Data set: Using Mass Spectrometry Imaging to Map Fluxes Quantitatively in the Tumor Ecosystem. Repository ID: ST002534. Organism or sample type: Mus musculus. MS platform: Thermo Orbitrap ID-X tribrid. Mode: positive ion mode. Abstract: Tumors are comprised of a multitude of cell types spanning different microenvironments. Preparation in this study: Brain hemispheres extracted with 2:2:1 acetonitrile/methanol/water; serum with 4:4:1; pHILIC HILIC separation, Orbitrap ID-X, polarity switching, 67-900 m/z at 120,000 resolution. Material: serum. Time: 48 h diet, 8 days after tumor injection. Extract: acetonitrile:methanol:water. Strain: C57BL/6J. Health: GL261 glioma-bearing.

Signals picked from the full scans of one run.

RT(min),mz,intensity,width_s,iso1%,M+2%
14.25,312.862,1.4e4,16,-,-
14.25,292.837,1.4e4,14,-,-
14.25,314.787,1.4e4,9,-,-
14.25,297.922,1.3e4,18,-,-
14.25,314.819,1.2e4,14,-,-
14.25,366.751,9.8e3,9,-,-
14.25,273.922,9.2e3,18,-,-
14.25,352.775,8.6e3,11,-,-
14.25,406.743,8.5e3,9,-,-
14.25,330.793,8.4e3,9,-,-
14.25,350.818,6.3e3,9,-,-
14.25,176.962,4.5e3,25,-,-
14.29,312.821,6.5e4,16,-,-
14.29,466.803,1.9e4,11,-,-
14.29,254.881,1.6e4,16,-,-
14.29,526.740,1.2e4,11,-,-
14.29,504.758,9.5e3,9,-,-
14.29,315.933,8.0e3,16,-,-
14.29,548.722,6.1e3,11,-,-
14.29,234.872,5.3e3,9,-,-
14.29,277.095,4.5e3,14,-,-
14.29,490.783,4.2e3,9,-,-
14.32,214.927,7.8e4,23,-,-
14.32,450.829,3.3e4,14,-,-
14.32,428.847,2.9e4,14,-,-
14.32,488.785,1.9e4,14,-,-
14.32,510.767,1.3e4,16,-,-
14.32,334.844,1.0e4,16,-,-
14.32,452.805,9.8e3,14,-,-
14.32,664.748,6.8e3,9,-,-
14.32,312.850,5.6e3,11,-,-
14.32,372.800,5.3e3,11,-,-
14.32,356.826,3.7e3,16,-,-
14.36,472.811,1.9e4,16,-,-
14.36,390.891,1.5e4,23,-,-
14.36,414.849,1.4e4,25,-,-
14.36,626.793,1.1e4,11,-,-
14.36,494.793,9.4e3,20,-,-
14.36,648.775,7.5e3,11,-,-
14.36,274.894,6.1e3,14,-,-
